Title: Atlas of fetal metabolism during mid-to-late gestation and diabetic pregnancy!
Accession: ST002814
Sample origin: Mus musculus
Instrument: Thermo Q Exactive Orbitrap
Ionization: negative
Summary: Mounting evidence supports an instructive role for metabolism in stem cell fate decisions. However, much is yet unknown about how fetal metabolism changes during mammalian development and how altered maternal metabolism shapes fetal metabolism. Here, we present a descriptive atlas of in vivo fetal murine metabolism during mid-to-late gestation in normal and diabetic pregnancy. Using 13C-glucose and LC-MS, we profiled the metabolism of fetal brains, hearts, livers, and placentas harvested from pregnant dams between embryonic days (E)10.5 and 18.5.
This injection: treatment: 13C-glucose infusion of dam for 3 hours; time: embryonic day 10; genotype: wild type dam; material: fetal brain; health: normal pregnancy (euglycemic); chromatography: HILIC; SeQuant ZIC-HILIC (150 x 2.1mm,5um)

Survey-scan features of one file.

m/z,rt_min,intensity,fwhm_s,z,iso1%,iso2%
96.9587,6.86,9.4e4,23,-,-,-
96.9945,6.86,7.9e4,36,-,-,-
360.0862,6.86,7.5e4,19,-,-,-
96.9710,6.86,6.9e4,26,-,-,-
216.0292,6.86,6.4e4,19,-,-,-
98.9390,6.86,6.4e4,19,-,-,-
208.8546,6.86,5.6e4,29,-,-,-
178.0054,6.86,5.5e4,19,-,-,-
216.0500,6.86,5.4e4,26,-,-,-
242.0331,6.86,5.3e4,23,-,-,-
195.0092,6.86,5.3e4,16,-,-,-
247.0398,6.86,4.9e4,23,-,-,-
211.9725,6.86,4.6e4,13,-,-,-
321.0482,6.86,4.6e4,16,-,-,-
213.9699,6.86,4.1e4,13,-,-,-
229.0475,6.86,4.1e4,16,-,-,-
270.8980,6.86,3.7e4,33,-,-,-
189.0869,6.86,3.6e4,26,-,-,-
176.0554,6.86,3.5e4,23,-,-,-
250.0495,6.86,3.1e4,23,-,-,-
98.9678,6.86,2.9e4,20,-,-,-
300.0012,6.86,2.9e4,13,-,-,-
388.8769,6.86,2.6e4,26,-,-,-
370.8664,6.86,2.2e4,26,-,-,-
419.1755,6.86,2.0e4,23,-,-,-
154.9269,6.86,2.0e4,23,-,-,-
88.0026,6.86,1.9e4,129,-,-,-
310.1292,6.86,1.5e4,26,-,-,-
288.1194,6.91,1.2e5,26,-,-,-
189.0756,6.91,1.0e5,32,-,-,-
161.0077,6.91,3.1e4,52,-,-,-
157.0243,6.91,2.6e4,16,-,-,-
118.0636,6.91,2.5e4,13,-,-,-
72.9917,6.91,2.2e4,39,-,-,-
108.9361,6.91,1.9e4,29,-,-,-
129.0371,6.91,1.6e4,32,-,-,-
171.0763,6.91,1.6e4,67,-,-,-
214.0708,6.91,1.4e4,19,-,-,-
299.0238,6.96,1.8e5,29,-,-,-
199.8039,6.96,1.3e5,45,-,-,-
170.8320,6.96,1.1e5,42,-,-,-
292.0155,6.96,9.3e4,19,-,-,-
226.0115,6.96,8.9e4,45,-,-,-
253.0088,6.96,6.6e4,13,-,-,-
172.8288,6.96,6.5e4,42,-,-,-
195.1206,6.96,5.3e4,26,-,-,-
403.0528,6.96,3.3e4,16,-,-,-
74.9605,6.96,3.2e4,36,-,-,-
228.0082,6.96,3.1e4,42,-,-,-
206.0297,6.96,2.2e4,100,-,-,-
195.0153,6.96,2.1e4,26,-,-,-
201.0701,6.96,2.1e4,13,-,-,-
256.0490,6.96,2.0e4,16,-,-,-
364.9839,6.96,1.9e4,13,-,-,-
162.8378,7.02,1.5e5,42,-,-,-
395.0113,7.02,9.6e4,19,-,-,-
350.0297,7.02,9.2e4,13,-,-,-
369.0152,7.02,8.5e4,16,-,-,-
168.8350,7.02,6.8e4,42,-,-,-
71.0124,7.02,6.1e4,35,-,-,-
164.8348,7.02,5.2e4,39,-,-,-
376.0652,7.02,4.9e4,19,-,-,-
298.0277,7.02,4.4e4,26,-,-,-
239.0765,7.02,4.0e4,23,-,-,-
179.0338,7.02,3.1e4,23,-,-,-
174.8278,7.02,2.5e4,42,-,-,-
281.0733,7.02,2.0e4,13,-,-,-
194.9778,7.07,6.7e4,23,-,-,-
195.1237,7.07,5.7e4,13,-,-,-
143.0336,7.07,5.5e4,51,-,-,-
203.0915,7.07,5.4e4,46,-,-,-
195.0183,7.07,5.2e4,16,-,-,-
362.1018,7.07,5.1e4,32,-,-,-
195.0407,7.07,5.0e4,23,-,-,-
205.0703,7.07,4.3e4,35,-,-,-
184.8927,7.07,3.3e4,103,-,-,-
185.0280,7.07,2.7e4,29,-,-,-
214.9955,7.07,2.6e4,26,-,-,-
376.0045,7.07,2.2e4,16,-,-,-
85.0029,7.07,1.7e4,16,-,-,-
155.0084,7.12,1.5e5,23,-,-,-
159.0649,7.12,1.3e5,29,-,-,-
377.0009,7.12,8.8e4,26,-,-,-
223.0490,7.12,7.4e4,23,-,-,-
218.0419,7.12,4.9e4,23,-,-,-
182.0196,7.12,4.7e4,29,-,-,-
226.0476,7.12,4.4e4,23,-,-,-
229.0820,7.12,3.3e4,36,-,-,-
195.0574,7.12,3.1e4,19,-,-,-
152.9944,7.12,2.8e4,16,-,-,-
219.0356,7.12,2.2e4,16,-,-,-
99.0437,7.12,1.6e4,16,-,-,-
166.0763,7.12,1.3e4,19,-,-,-
205.0342,7.18,1.5e5,26,-,-,-
506.1232,7.18,1.5e5,16,-,-,-
187.0599,7.18,7.2e4,32,-,-,-
277.0581,7.18,6.6e4,22,-,-,-
387.1642,7.18,5.8e4,13,-,-,-
206.0374,7.18,4.3e4,19,-,-,-
282.0507,7.18,3.9e4,13,-,-,-
327.0858,7.18,3.8e4,29,-,-,-
207.0412,7.18,3.3e4,19,-,-,-
299.1005,7.18,3.3e4,13,-,-,-
78.9573,7.18,2.7e4,25,-,-,-
318.1566,7.18,2.2e4,13,-,-,-
200.0021,7.18,1.8e4,54,-,-,-
94.9823,7.18,1.7e4,19,-,-,-
114.9565,7.18,1.6e4,32,-,-,-
182.9906,7.23,1.0e5,83,-,-,-
330.0755,7.23,9.4e4,32,-,-,-
343.0806,7.23,9.4e4,38,-,-,-
364.0909,7.23,9.2e4,22,-,-,-
631.1394,7.23,8.1e4,13,-,-,-
318.0758,7.23,7.0e4,22,-,-,-
231.0978,7.23,5.9e4,26,-,-,-
232.0817,7.23,5.0e4,26,-,-,-
138.0294,7.23,4.5e4,26,-,-,-
419.9559,7.23,4.1e4,38,-,-,-
184.9875,7.23,3.5e4,89,-,-,-
168.0419,7.23,3.1e4,19,-,-,-
511.1593,7.23,3.0e4,16,-,-,-
197.9743,7.23,2.7e4,38,-,-,-
440.0363,7.23,2.6e4,19,-,-,-
304.9786,7.23,2.3e4,16,-,-,-
237.0606,7.23,2.3e4,16,-,-,-
220.0024,7.23,1.9e4,16,-,-,-
155.9924,7.23,1.5e4,13,-,-,-
505.1047,7.29,1.8e5,26,1,13,12
163.9985,7.29,1.6e5,45,-,-,-
123.9882,7.29,1.6e5,26,-,-,-
304.0699,7.29,1.6e5,29,1,23,-
182.9546,7.29,8.5e4,48,-,-,-
208.9848,7.29,6.4e4,55,-,-,-
249.0655,7.29,4.5e4,19,-,-,-
652.1013,7.29,3.7e4,22,-,-,-
167.9959,7.29,3.5e4,22,-,-,-
248.9180,7.29,3.2e4,22,-,-,-
249.0336,7.29,3.1e4,13,-,-,-
184.9513,7.29,3.0e4,170,-,-,-
636.1736,7.29,2.9e4,19,-,-,-
88.0480,7.29,2.8e4,16,-,-,-
400.9486,7.29,2.8e4,32,-,-,-
882.1459,7.29,2.5e4,13,-,-,-
243.0266,7.29,2.0e4,23,-,-,-
757.1302,7.29,1.9e4,16,-,-,-
455.0901,7.29,1.7e4,19,-,-,-
158.1255,7.29,1.7e4,26,-,-,-
166.0649,7.29,1.5e4,29,-,-,-
170.0810,7.29,1.5e4,106,-,-,-
630.1188,7.34,1.5e5,22,1,14,17
134.8930,7.34,6.4e4,10,-,-,-
194.9047,7.34,5.9e4,16,-,-,-
310.0901,7.34,5.9e4,19,-,-,-
999.1070,7.34,5.2e4,19,-,-,-
404.1122,7.34,4.3e4,22,-,-,-
902.1292,7.34,3.1e4,16,-,-,-
125.9862,7.34,3.0e4,22,-,-,-
341.9786,7.34,3.0e4,32,-,-,-
88.0609,7.34,2.9e4,16,-,-,-
116.9270,7.34,2.8e4,19,-,-,-
210.9818,7.34,2.6e4,48,-,-,-
106.9793,7.34,2.5e4,22,-,-,-
777.1148,7.34,2.4e4,22,-,-,-
88.0299,7.34,2.4e4,16,-,-,-
255.0761,7.34,1.9e4,16,-,-,-
334.0706,7.34,1.8e4,19,-,-,-
167.0526,7.34,1.5e4,54,-,-,-
874.0932,7.39,1.3e5,19,1,33,33
124.0133,7.39,1.1e5,29,-,-,-
124.0169,7.39,1.1e5,25,-,-,-
755.1337,7.39,1.0e5,22,-,-,-
182.9344,7.39,8.2e4,19,-,-,-
374.0356,7.39,7.7e4,25,-,-,-
880.1480,7.39,6.7e4,22,-,-,-
896.0753,7.39,4.1e4,22,-,-,-
207.9887,7.39,3.9e4,38,-,-,-
145.0406,7.39,3.3e4,13,-,-,-
126.0390,7.39,3.0e4,16,-,-,-
142.9972,7.39,2.9e4,29,-,-,-
125.9640,7.39,2.8e4,19,-,-,-
163.9861,7.39,2.4e4,29,-,-,-
773.0561,7.39,2.2e4,16,-,-,-
250.1441,7.39,1.9e4,224,-,-,-
289.0013,7.39,1.8e4,29,-,-,-
81.9513,7.39,1.7e4,16,-,-,-
157.0604,7.39,1.3e4,19,-,-,-
298.0223,7.44,8.0e4,19,-,-,-
320.0646,7.44,5.4e4,41,-,-,-
329.1232,7.44,4.0e4,80,-,-,-
170.0447,7.44,3.8e4,51,-,-,-
270.0283,7.44,3.0e4,25,-,-,-
648.0428,7.44,2.2e4,12,-,-,-
315.0493,7.44,1.9e4,19,-,-,-
189.0030,7.44,1.8e4,28,-,-,-
124.1214,7.44,1.8e4,19,-,-,-
471.0688,7.50,1.7e5,22,1,24,-
540.0522,7.50,1.5e5,22,1,24,-
127.0499,7.50,1.3e5,29,-,-,-
349.0649,7.50,7.9e4,19,1,39,-
771.0614,7.50,6.6e4,29,-,-,-
